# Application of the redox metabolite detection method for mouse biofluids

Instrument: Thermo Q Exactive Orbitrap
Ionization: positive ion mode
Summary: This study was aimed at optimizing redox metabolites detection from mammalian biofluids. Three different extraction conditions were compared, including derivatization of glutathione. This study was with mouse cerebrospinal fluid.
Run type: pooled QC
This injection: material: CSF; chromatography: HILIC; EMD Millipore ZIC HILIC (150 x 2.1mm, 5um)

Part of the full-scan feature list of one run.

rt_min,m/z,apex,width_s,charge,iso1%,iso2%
17.43,196.126,1.5e4,11,-,-,-
17.46,346.981,3.1e4,187,-,-,-
17.46,375.925,2.8e4,42,-,-,-
17.46,180.964,2.5e4,36,-,-,-
17.46,89.107,2.2e4,45,-,-,-
17.46,151.075,2.0e4,24,-,-,-
17.46,109.076,1.8e4,41,-,-,-
17.48,251.070,2.7e4,378,-,-,-
17.48,195.088,2.2e4,112,-,-,-
17.48,311.269,1.9e4,8,-,-,-
17.48,154.050,1.5e4,14,-,-,-
17.51,352.921,3.7e4,97,-,-,-
17.51,179.990,2.5e4,140,-,-,-
17.51,686.199,2.2e4,69,-,-,-
17.51,480.233,2.2e4,32,-,-,-
17.51,237.169,2.2e4,27,-,-,-
17.51,168.149,2.0e4,23,-,-,-
17.51,159.065,1.9e4,54,-,-,-
17.51,350.326,1.8e4,9,-,-,-
17.51,124.076,1.8e4,24,-,-,-
17.51,154.123,1.8e4,38,-,-,-
17.51,144.175,1.7e4,24,-,-,-
17.51,116.002,1.6e4,15,-,-,-
17.53,74.114,2.4e4,29,-,-,-
17.53,196.105,1.9e4,6,-,-,-
17.53,137.096,1.9e4,44,-,-,-
17.53,293.174,1.8e4,14,-,-,-
17.53,156.077,1.7e4,20,-,-,-
17.53,435.300,1.6e4,36,-,-,-
17.53,460.269,1.6e4,11,-,-,-
17.56,134.118,2.1e4,41,-,-,-
17.56,218.895,2.1e4,27,-,-,-
17.56,424.363,1.9e4,11,-,-,-
17.56,142.134,1.8e4,26,-,-,-
17.56,114.066,1.7e4,21,-,-,-
17.58,279.180,2.0e4,26,-,-,-
17.58,189.148,1.7e4,20,-,-,-
17.58,137.025,1.6e4,14,-,-,-
17.58,130.123,1.6e4,11,-,-,-
17.61,335.907,1.7e4,9,-,-,-
17.63,191.128,2.5e4,104,-,-,-
17.63,126.128,2.2e4,137,-,-,-
17.63,164.107,2.0e4,24,-,-,-
17.63,164.136,1.9e4,12,-,-,-
17.63,412.850,1.7e4,35,-,-,-
17.63,273.253,1.7e4,30,-,-,-
17.63,169.097,1.5e4,8,-,-,-
17.63,91.054,1.5e4,9,-,-,-
17.66,223.096,2.1e4,66,-,-,-
17.66,208.133,2.1e4,24,-,-,-
17.66,113.071,1.9e4,26,-,-,-
17.66,213.185,1.9e4,33,-,-,-
17.66,417.238,1.8e4,33,-,-,-
17.66,157.170,1.5e4,14,-,-,-
17.68,317.149,3.1e4,267,-,-,-
17.68,125.038,2.9e4,45,-,-,-
17.68,375.902,2.6e4,113,-,-,-
17.68,101.107,2.3e4,51,-,-,-
17.68,88.112,2.3e4,110,-,-,-
17.68,153.139,2.1e4,125,-,-,-
17.71,221.138,2.2e4,42,-,-,-
17.71,129.066,2.1e4,92,-,-,-
17.71,210.112,1.9e4,48,-,-,-
17.71,157.097,1.7e4,20,-,-,-
17.71,116.053,1.6e4,14,-,-,-
17.71,96.044,1.6e4,11,-,-,-
17.71,352.971,1.6e4,21,-,-,-
17.71,144.043,1.5e4,9,-,-,-
17.71,195.983,1.4e4,11,-,-,-
17.73,221.017,4.0e4,183,-,-,-
17.73,116.071,1.8e4,32,-,-,-
17.73,150.103,1.6e4,24,-,-,-
17.73,172.141,1.6e4,6,-,-,-
17.76,181.939,3.4e4,35,-,-,-
17.76,251.978,3.4e4,125,-,-,-
17.76,211.169,3.0e4,321,-,-,-
17.76,221.074,2.1e4,21,-,-,-
17.76,224.185,2.0e4,54,-,-,-
17.76,199.133,1.7e4,27,-,-,-
17.78,472.339,2.2e4,17,-,-,-
17.78,200.128,1.8e4,15,-,-,-
17.78,350.326,1.8e4,14,-,-,-
17.78,158.081,1.7e4,17,-,-,-
17.78,499.205,1.7e4,20,-,-,-
17.78,468.389,1.6e4,12,-,-,-
17.78,305.268,1.4e4,12,-,-,-
17.81,285.200,3.5e4,80,-,-,-
17.81,155.154,2.8e4,190,-,-,-
17.81,141.066,2.3e4,54,-,-,-
17.81,173.153,2.2e4,81,-,-,-
17.81,300.201,2.1e4,39,-,-,-
17.81,182.024,1.8e4,8,-,-,-
17.83,178.123,3.0e4,72,-,-,-
17.83,217.107,2.6e4,86,-,-,-
17.83,359.922,2.6e4,109,-,-,-
17.83,444.331,2.2e4,35,-,-,-
17.83,189.123,1.9e4,18,-,-,-
17.83,136.076,1.9e4,35,-,-,-
17.83,193.134,1.7e4,29,-,-,-
17.83,465.376,1.6e4,8,-,-,-
17.86,153.066,2.1e4,20,-,-,-
17.86,522.280,1.8e4,17,-,-,-
17.86,262.143,1.8e4,53,-,-,-
17.86,200.201,1.8e4,32,-,-,-
17.86,144.175,1.6e4,14,-,-,-
17.86,112.076,1.5e4,9,-,-,-
17.88,193.122,2.1e4,17,-,-,-
17.88,262.165,1.8e4,14,-,-,-
17.91,226.097,2.6e4,103,-,-,-
17.91,215.164,2.5e4,140,-,-,-
17.91,189.148,2.4e4,18,-,-,-
17.91,168.158,2.1e4,62,-,-,-
17.91,237.169,2.0e4,14,-,-,-
17.91,254.175,1.8e4,20,-,-,-
17.91,131.118,1.8e4,44,-,-,-
17.91,196.126,1.6e4,20,-,-,-
17.91,339.131,1.6e4,11,-,-,-
17.93,375.925,2.0e4,32,-,-,-
17.93,200.128,1.9e4,9,-,-,-
17.93,552.291,1.8e4,12,-,-,-
17.93,91.054,1.8e4,6,-,-,-
17.93,144.043,1.8e4,8,-,-,-
17.93,173.081,1.7e4,14,-,-,-
17.93,380.336,1.4e4,18,-,-,-
17.96,326.146,2.0e4,27,-,-,-
17.96,334.873,1.8e4,11,-,-,-
17.96,159.157,1.8e4,17,-,-,-
17.96,187.097,1.7e4,9,-,-,-
17.96,148.025,1.4e4,21,-,-,-
17.98,155.990,2.5e4,98,-,-,-
17.98,308.279,1.4e4,11,-,-,-
18.01,251.046,2.1e4,38,-,-,-
18.01,297.925,1.8e4,20,-,-,-
18.01,155.081,1.6e4,29,-,-,-
18.01,208.181,1.6e4,9,-,-,-
18.01,151.087,1.5e4,14,-,-,-
18.03,580.322,4.0e4,119,-,-,-
18.03,154.990,2.3e4,36,-,-,-
18.03,457.157,2.3e4,183,-,-,-
18.03,218.895,1.8e4,14,-,-,-
18.03,152.082,1.7e4,12,-,-,-
18.03,346.031,1.4e4,12,-,-,-
18.06,141.102,3.1e4,297,-,-,-
18.06,244.190,2.8e4,157,-,-,-
18.06,139.087,2.7e4,14,-,-,-
18.06,140.959,2.0e4,8,-,-,-
18.06,314.146,1.9e4,23,-,-,-
18.06,133.101,1.8e4,11,-,-,-
18.06,134.118,1.8e4,11,-,-,-
18.08,208.133,1.8e4,29,-,-,-
18.11,154.097,2.5e4,121,-,-,-
18.11,163.112,2.1e4,14,-,-,-
18.11,550.217,1.9e4,33,-,-,-
18.11,209.165,1.8e4,36,-,-,-
18.11,87.044,1.8e4,59,-,-,-
18.13,153.127,2.5e4,158,-,-,-
18.16,180.102,2.3e4,112,-,-,-
18.16,196.105,1.9e4,23,-,-,-
18.18,154.050,1.7e4,14,-,-,-
18.18,153.066,1.4e4,8,-,-,-
18.24,309.227,2.0e4,20,-,-,-
18.24,167.081,2.0e4,48,-,-,-
18.24,142.134,1.9e4,8,-,-,-
18.24,195.138,1.9e4,36,-,-,-
18.26,174.112,2.3e4,78,-,-,-
18.26,190.050,2.3e4,77,-,-,-
18.26,193.122,2.1e4,20,-,-,-
18.26,294.122,2.0e4,12,-,-,-
18.26,148.060,2.0e4,26,-,-,-
18.26,350.326,1.9e4,12,-,-,-
18.26,234.134,1.7e4,18,-,-,-
18.26,279.180,1.5e4,15,-,-,-
18.26,187.180,1.4e4,14,-,-,-
18.29,137.046,2.8e4,98,-,-,-
18.29,125.038,2.5e4,6,-,-,-
18.29,117.102,2.4e4,62,-,-,-
18.29,260.912,2.3e4,71,-,-,-
18.29,109.076,2.2e4,44,-,-,-
18.29,179.128,2.2e4,51,-,-,-
18.29,166.086,2.2e4,59,-,-,-
18.29,107.086,2.0e4,17,-,-,-
18.29,164.107,1.8e4,23,-,-,-
18.29,424.363,1.8e4,23,-,-,-
18.29,137.071,1.6e4,17,-,-,-
18.29,145.122,1.4e4,11,-,-,-
18.31,250.994,2.5e4,130,-,-,-
18.31,113.071,2.2e4,47,-,-,-
18.31,159.065,2.1e4,72,-,-,-
18.31,168.149,2.1e4,18,-,-,-
18.31,141.066,2.0e4,8,-,-,-
18.31,234.149,1.9e4,33,-,-,-
18.31,227.200,1.8e4,50,-,-,-
18.31,128.143,1.7e4,18,-,-,-
18.31,144.175,1.7e4,12,-,-,-
18.31,142.097,1.6e4,20,-,-,-
18.34,300.923,2.6e4,158,-,-,-
18.34,136.112,2.1e4,11,-,-,-
18.34,137.096,2.0e4,18,-,-,-
18.34,187.097,1.9e4,17,-,-,-
18.34,235.154,1.9e4,23,-,-,-
